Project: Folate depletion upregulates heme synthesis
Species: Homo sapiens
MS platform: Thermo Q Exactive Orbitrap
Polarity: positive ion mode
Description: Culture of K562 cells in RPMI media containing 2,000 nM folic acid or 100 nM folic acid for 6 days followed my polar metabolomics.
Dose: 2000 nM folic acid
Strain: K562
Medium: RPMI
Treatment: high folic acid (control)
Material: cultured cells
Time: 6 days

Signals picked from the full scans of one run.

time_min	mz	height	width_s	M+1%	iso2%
5.17	261.108	1.2e6	56	-	-
5.17	374.072	9.3e5	32	18	-
5.17	402.103	6.7e5	22	18	-
5.17	357.046	6.4e5	26	16	-
5.17	309.072	5.2e5	20	-	-
5.17	407.130	4.6e5	22	-	-
5.17	201.084	3.6e5	9	-	-
5.17	137.046	3.5e5	15	-	-
5.17	344.061	3.2e5	24	-	-
5.17	379.028	3.0e5	20	-	-
5.17	339.265	2.6e5	45	-	-
5.17	103.039	2.5e5	22	-	-
5.17	358.076	2.0e5	35	-	-
5.17	283.045	1.7e5	17	-	-
5.17	258.098	1.4e5	13	-	-
5.17	420.333	1.3e5	30	-	-
5.17	159.048	1.2e5	13	-	-
5.17	229.119	1.1e5	13	-	-
5.17	267.048	1.1e5	9	-	-
5.20	142.063	8.8e5	15	-	-
5.20	319.114	5.7e5	17	-	-
5.20	205.082	5.1e5	30	-	-
5.20	232.082	5.0e5	26	-	-
5.20	147.077	4.5e5	30	-	-
5.20	256.093	4.3e5	95	-	-
5.20	434.094	3.6e5	32	-	-
5.20	184.108	3.5e5	28	-	-
5.20	228.098	3.0e5	76	-	-
5.20	288.083	2.4e5	32	-	-
5.20	297.129	2.3e5	17	-	-
5.20	338.342	2.1e5	158	-	-
5.20	282.109	1.6e5	22	-	-
5.20	310.114	1.6e5	13	-	-
5.20	117.070	1.4e5	32	-	-
5.20	365.119	1.3e5	13	-	-
5.20	234.186	1.2e5	9	-	-
5.20	219.062	1.1e5	13	-	-
5.20	304.103	1.1e5	11	-	-
5.24	252.072	1.3e6	37	-	-
5.24	184.072	6.6e5	30	-	-
5.24	152.071	4.1e5	17	-	-
5.24	173.100	3.8e5	13	-	-
5.24	95.061	3.6e5	24	-	-
5.24	269.077	2.5e5	56	-	-
5.24	404.083	1.9e5	26	-	-
5.24	173.082	1.7e5	17	-	-
5.24	316.103	1.7e5	22	-	-
5.24	286.140	1.7e5	17	-	-
5.24	209.154	1.4e5	17	-	-
5.24	238.083	1.2e5	15	-	-
5.28	226.119	9.3e5	28	15	-
5.28	137.071	6.0e5	19	-	-
5.28	140.082	2.5e5	32	-	-
5.28	250.140	1.8e5	15	-	-
5.28	213.040	1.7e5	32	-	-
5.28	250.051	1.7e5	50	-	-
5.28	201.124	1.2e5	11	-	-
5.28	210.197	1.1e5	11	-	-
5.31	112.059	1.7e6	6	-	-
5.31	200.176	6.2e5	22	-	-
5.31	113.035	5.3e5	17	-	-
5.31	174.090	5.3e5	17	-	-
5.31	202.071	5.2e5	22	-	-
5.31	362.086	3.7e5	41	-	-
5.31	132.096	3.0e5	15	-	-
5.31	199.089	2.7e5	13	-	-
5.31	108.068	1.8e5	9	-	-
5.31	198.088	1.7e5	13	-	-
5.31	331.114	1.5e5	26	-	-
5.35	248.077	1.1e6	19	13	-
5.35	223.083	9.3e5	32	-	-
5.35	218.066	7.8e5	24	-	-
5.35	213.051	3.3e5	35	-	-
5.35	231.050	3.2e5	19	-	-
5.35	336.093	2.2e5	61	-	-
5.35	745.593	1.4e5	15	-	-
5.35	420.319	1.2e5	19	-	-
5.38	144.066	1.5e6	17	-	-
5.38	330.080	1.2e6	28	-	-
5.38	166.050	6.9e5	50	-	-
5.38	83.061	6.7e5	15	-	-
5.38	370.234	6.3e5	22	-	-
5.38	250.092	6.1e5	39	-	-
5.38	336.177	5.2e5	13	-	-
5.38	383.167	4.5e5	19	-	-
5.38	493.167	4.1e5	22	-	-
5.38	188.092	3.2e5	39	-	-
5.38	209.092	3.2e5	17	-	-
5.38	304.151	3.1e5	15	-	-
5.38	233.040	2.8e5	13	-	-
5.38	82.053	2.7e5	15	-	-
5.38	172.133	2.7e5	214	-	-
5.38	217.097	2.7e5	19	-	-
5.38	249.185	2.5e5	182	-	-
5.38	226.180	2.3e5	145	-	-
5.38	279.060	2.1e5	28	-	-
5.38	88.039	2.0e5	32	-	-
5.38	155.063	2.0e5	11	-	-
5.38	192.066	1.5e5	13	-	-
5.38	214.035	1.3e5	19	-	-
5.38	253.130	1.2e5	17	-	-
5.38	241.071	1.2e5	24	-	-
5.38	88.076	1.1e5	87	-	-
5.38	151.048	1.1e5	9	-	-
5.38	84.508	1.0e5	13	-	-
5.42	306.082	8.1e5	50	-	-
5.42	488.141	4.1e5	19	-	-
5.42	112.053	3.9e5	15	-	-
5.42	86.099	3.8e5	13	-	-
5.42	288.072	3.7e5	32	-	-
5.42	390.176	3.0e5	17	-	-
5.42	243.171	3.0e5	15	-	-
5.42	221.092	2.6e5	19	-	-
5.42	268.103	2.5e5	19	-	-
5.42	175.072	2.1e5	15	-	-
5.42	383.073	1.9e5	13	-	-
5.42	332.098	1.8e5	76	-	-
5.42	138.116	1.7e5	15	-	-
5.42	467.188	1.5e5	15	-	-
5.42	346.054	1.4e5	22	-	-
5.42	130.063	1.4e5	11	-	-
5.42	548.162	1.2e5	13	-	-
5.42	790.623	1.1e5	15	-	-
5.42	270.061	1.1e5	30	-	-
5.46	92.110	1.0e6	17	-	-
5.46	132.097	9.4e5	13	-	-
5.46	154.050	6.6e5	28	-	-
5.46	114.092	3.3e5	221	-	-
5.46	132.061	2.9e5	13	-	-
5.46	252.102	1.6e5	13	-	-
5.46	87.094	1.6e5	11	-	-
5.49	276.156	3.3e5	15	-	-
5.49	158.154	2.0e5	111	-	-
5.49	134.109	1.9e5	15	-	-
5.49	163.133	1.8e5	93	-	-
5.49	232.130	1.6e5	11	-	-
5.49	353.192	1.5e5	11	-	-
5.49	206.103	1.4e5	15	-	-
5.53	236.023	6.1e5	37	-	-
5.53	259.103	5.3e5	13	-	-
5.53	230.114	4.8e5	19	-	-
5.53	132.109	4.4e5	11	-	-
5.53	145.061	2.6e5	15	-	-
5.53	167.043	1.5e5	11	-	-
5.53	784.585	1.4e5	22	-	-
5.53	194.066	1.4e5	11	-	-
5.53	321.082	1.3e5	26	-	-
5.53	215.139	1.3e5	52	-	-
5.53	421.110	1.3e5	22	-	-
5.56	171.124	4.7e5	15	-	-
5.56	132.108	2.5e5	9	-	-
5.56	154.061	2.4e5	24	-	-
5.56	227.067	2.1e5	58	-	-
5.56	200.165	2.0e5	102	-	-
5.60	224.017	1.6e6	39	-	-
5.60	225.051	3.9e5	26	-	-
5.60	86.060	2.1e5	30	-	-
5.60	336.110	1.8e5	24	-	-
5.60	288.108	1.7e5	22	-	-
5.60	171.029	1.6e5	9	-	-
5.60	221.999	1.4e5	24	-	-
5.60	257.113	1.3e5	58	-	-
5.60	167.082	1.3e5	13	-	-
5.60	260.124	1.2e5	26	-	-
5.60	143.034	1.2e5	13	-	-
5.60	203.038	1.2e5	17	-	-
5.60	99.055	1.2e5	15	-	-
5.60	286.092	1.1e5	11	-	-
5.64	204.087	9.8e5	22	-	-
5.64	140.034	3.6e5	82	-	-
5.64	140.071	1.8e5	35	-	-
5.64	281.064	1.7e5	19	-	-
5.64	304.140	1.4e5	17	-	-
5.64	189.051	1.4e5	13	-	-
5.64	244.093	1.3e5	17	-	-
5.64	404.083	1.2e5	13	-	-
5.64	203.184	1.1e5	13	-	-
5.64	297.129	1.1e5	11	-	-
5.67	202.035	1.3e6	26	-	-
5.67	190.071	1.2e6	22	-	-
5.67	288.119	4.5e5	22	-	-
5.67	113.023	2.7e5	28	-	-
5.67	138.019	2.6e5	35	-	-
5.67	220.113	2.1e5	37	-	-
5.67	236.077	1.9e5	19	-	-
5.67	407.130	1.6e5	15	-	-
5.67	137.024	1.6e5	15	-	-
5.67	226.083	1.4e5	39	-	-
5.67	313.067	1.4e5	28	-	-
5.67	150.055	1.2e5	13	-	-
5.67	117.070	1.2e5	17	-	-
5.67	218.012	1.2e5	19	-	-
5.67	261.121	1.1e5	11	-	-
5.67	582.131	1.1e5	11	-	-
5.71	217.119	6.7e5	54	-	-
5.71	168.066	3.4e5	22	-	-
5.71	166.014	1.3e5	24	-	-
5.71	292.103	1.1e5	11	-	-
5.71	130.087	1.0e5	9	-	-
5.74	300.121	1.5e6	19	11	-
5.74	221.077	7.0e5	15	-	-
5.74	258.109	5.3e5	15	-	-
5.74	103.050	4.8e5	13	-	-
5.74	331.002	2.3e5	240	-	-
5.74	250.140	1.4e5	9	-	-
5.78	130.050	1.4e6	19	-	-
5.78	145.050	5.4e5	17	-	-
5.78	205.082	4.9e5	19	-	-
5.78	225.020	1.8e5	35	-	-
5.78	239.991	1.7e5	35	-	-
5.78	186.088	1.6e5	19	-	-
5.78	343.076	1.3e5	19	-	-
5.78	303.083	1.0e5	11	-	-
5.78	333.129	1.0e5	24	-	-
5.82	211.072	9.5e5	24	-	-
5.82	116.071	5.5e5	22	-	-
5.82	163.080	4.6e5	19	-	-
5.82	336.177	3.9e5	13	-	-
5.82	124.040	1.9e5	67	-	-
5.82	350.108	1.9e5	30	-	-
5.82	280.103	1.5e5	17	-	-
5.82	195.123	1.1e5	24	-	-
5.85	92.110	1.2e6	17	-	-
5.85	211.012	6.0e5	13	-	-
5.85	190.083	4.8e5	30	-	-
5.85	86.099	3.8e5	15	-	-
5.85	133.099	3.1e5	17	-	-
5.85	296.124	2.1e5	30	-	-
5.85	334.161	2.1e5	13	-	-
5.85	87.094	1.7e5	11	-	-
5.85	138.116	1.5e5	17	-	-
5.85	156.085	1.3e5	11	-	-
5.85	86.118	1.2e5	9	-	-
5.85	433.332	1.1e5	52	-	-
5.89	137.046	1.2e6	17	-	-
5.89	367.086	7.9e5	11	-	-
5.89	245.999	7.4e5	39	-	-
5.89	219.061	3.7e5	22	-	-
5.89	291.070	3.0e5	19	-	-
5.89	235.165	2.4e5	9	-	-
5.89	203.067	2.0e5	24	-	-
5.89	444.150	2.0e5	22	-	-
5.89	89.107	1.9e5	37	-	-
5.89	353.192	1.9e5	15	-	-
5.89	269.088	1.8e5	15	-	-
5.89	174.081	1.8e5	56	-	-
5.89	132.061	1.8e5	19	-	-
5.89	234.185	1.3e5	43	-	-
5.89	159.169	1.2e5	20	-	-
5.89	132.112	1.2e5	9	-	-
5.89	118.051	1.1e5	13	-	-
5.89	208.081	1.1e5	33	-	-
5.89	469.009	1.1e5	9	-	-
5.89	135.102	1.1e5	41	-	-
5.89	115.076	1.0e5	9	-	-
5.92	132.106	4.0e5	17	-	-
5.92	86.099	2.7e5	13	-	-
5.92	425.301	2.5e5	26	-	-
5.92	252.102	2.5e5	15	-	-
5.92	119.084	2.2e5	13	-	-
5.92	134.109	1.8e5	17	-	-
5.92	421.182	1.4e5	13	-	-
5.92	745.594	1.1e5	13	-	-
5.96	158.165	1.2e6	24	-	-
5.96	130.159	7.5e5	26	-	-
5.96	177.128	3.1e5	309	-	-
5.96	122.072	2.2e5	20	-	-
5.96	179.107	1.9e5	43	-	-
5.96	176.066	1.5e5	13	-	-
5.96	289.140	1.5e5	30	-	-
5.96	264.108	1.3e5	17	-	-
5.96	286.104	1.2e5	20	-	-
5.96	187.108	1.1e5	15	-	-
6.00	272.077	1.0e6	33	-	-
6.00	215.067	7.8e5	24	-	-
6.00	245.113	5.2e5	20	-	-
6.00	140.082	3.2e5	20	-	-
6.00	206.049	2.0e5	39	-	-
6.00	240.098	1.3e5	52	-	-
6.00	269.077	1.2e5	20	-	-
6.00	179.082	1.1e5	11	-	-
6.00	178.134	1.0e5	26	-	-
6.03	321.129	1.6e5	20	-	-
6.03	227.067	1.5e5	22	-	-
6.03	279.159	1.2e5	65	-	-
6.07	287.088	1.6e5	22	-	-
6.07	273.080	1.5e5	22	-	-
6.07	420.320	1.3e5	39	-	-
6.07	147.077	1.1e5	15	-	-
6.07	251.047	1.0e5	11	-	-
6.10	113.071	1.3e6	9	-	-
6.10	201.135	3.8e5	17	-	-
6.10	231.061	2.7e5	17	-	-
6.10	176.092	2.2e5	50	-	-
6.10	132.066	1.4e5	63	-	-
6.10	299.124	1.4e5	33	-	-
6.10	305.098	1.3e5	15	-	-
6.10	233.059	1.1e5	17	-	-
6.10	211.181	1.1e5	28	-	-
6.10	98.024	1.0e5	22	-	-
6.14	218.114	1.7e6	15	9	-
6.14	239.066	4.6e5	63	-	-
6.14	281.063	2.8e5	37	-	-
6.14	281.134	2.6e5	22	-	-
6.14	312.069	2.4e5	26	-	-
6.14	339.117	2.4e5	20	-	-
6.14	195.077	2.1e5	30	-	-
6.14	311.085	1.8e5	15	-	-
6.14	261.121	1.4e5	35	-	-
6.14	209.154	1.1e5	33	-	-
6.18	213.087	1.5e6	24	-	-
6.18	275.124	1.2e6	26	14	-
6.18	126.019	1.2e6	37	5	-
6.18	199.108	9.8e5	20	-	-
6.18	227.079	9.4e5	20	9	-
6.18	216.134	8.8e5	20	-	-
6.18	322.107	7.6e5	13	-	-
6.18	183.077	4.5e5	26	-	-
6.18	159.092	3.5e5	22	-	-
6.18	292.114	2.7e5	15	-	-
6.18	269.054	2.6e5	22	-	-
6.18	377.146	2.5e5	13	-	-
6.18	118.065	2.5e5	20	-	-
6.18	132.081	2.4e5	20	-	-
6.18	87.026	1.8e5	13	-	-
6.18	276.119	1.6e5	13	-	-
6.18	425.129	1.6e5	15	-	-
6.18	113.035	1.6e5	15	-	-
6.18	151.057	1.5e5	15	-	-
6.18	150.064	1.3e5	11	-	-
6.18	198.105	1.2e5	13	-	-
6.18	155.107	1.1e5	41	-	-
6.18	536.167	1.0e5	20	-	-
6.21	207.077	7.6e5	20	-	-
6.21	243.053	4.4e5	17	-	-
6.21	144.081	2.6e5	20	-	-
6.21	162.113	2.2e5	13	-	-
6.21	249.061	2.2e5	20	-	-
6.21	167.082	1.9e5	37	-	-
6.21	194.023	1.4e5	17	-	-
6.21	170.060	1.3e5	22	-	-
6.25	156.072	6.7e5	22	-	-
6.25	146.060	5.9e5	20	-	-
6.25	138.049	3.0e5	20	-	-
6.25	229.099	2.5e5	17	-	-
6.25	307.077	2.5e5	17	-	-
6.25	204.100	2.1e5	17	-	-
6.25	183.040	2.1e5	43	-	-
6.25	158.093	2.0e5	20	-	-
6.25	150.052	1.9e5	17	-	-
6.25	283.140	1.7e5	17	-	-
6.25	216.098	1.3e5	22	-	-
6.25	356.280	1.2e5	28	-	-
6.29	201.051	1.0e6	46	10	-
6.29	158.081	9.2e5	37	-	-
6.29	244.080	6.0e5	39	-	-
6.29	234.077	5.6e5	33	-	-
6.29	274.090	4.5e5	17	-	-
6.29	129.139	3.4e5	61	-	-
6.29	172.072	3.3e5	15	-	-
6.29	250.051	2.9e5	30	-	-
6.29	369.080	2.4e5	15	-	-
6.29	186.096	1.9e5	35	-	-
6.29	364.124	1.8e5	39	-	-
6.29	194.054	1.5e5	15	-	-
6.29	137.035	1.4e5	20	-	-
6.29	218.103	1.3e5	26	-	-
6.29	420.333	1.2e5	22	-	-
6.29	187.127	1.1e5	33	-	-
6.29	112.112	1.1e5	20	-	-
6.29	297.070	1.1e5	11	-	-
6.32	142.098	8.1e5	22	-	-
6.32	199.181	3.2e5	326	-	-
6.32	206.054	1.6e5	13	-	-
6.32	107.061	1.3e5	20	-	-
6.36	168.077	1.5e6	24	10	-
6.36	125.071	1.4e6	24	7	-
6.36	156.077	6.5e5	35	-	-
6.36	222.097	5.5e5	41	-	-
6.36	138.076	3.4e5	39	-	-
6.36	339.264	3.2e5	39	-	-
6.36	182.191	2.7e5	28	-	-
6.36	72.081	1.6e5	69	-	-
6.36	185.165	1.5e5	13	-	-
6.40	146.165	1.7e6	48	8	-
6.40	335.106	1.4e6	24	16	4
6.40	90.055	4.3e5	35	-	-
6.40	266.075	3.6e5	13	-	-
6.40	97.992	2.4e5	69	-	-
6.40	125.091	2.0e5	33	-	-
6.43	358.114	2.5e5	37	-	-
6.43	155.057	1.6e5	11	-	-
6.43	128.954	1.6e5	13	-	-
6.43	386.085	1.2e5	13	-	-
6.47	112.051	8.6e5	17	-	-
6.47	198.088	4.9e5	22	-	-
6.47	138.055	3.4e5	22	-	-
6.47	301.171	2.1e5	13	-	-
6.47	130.061	2.0e5	11	-	-
6.47	165.051	1.1e5	17	-	-
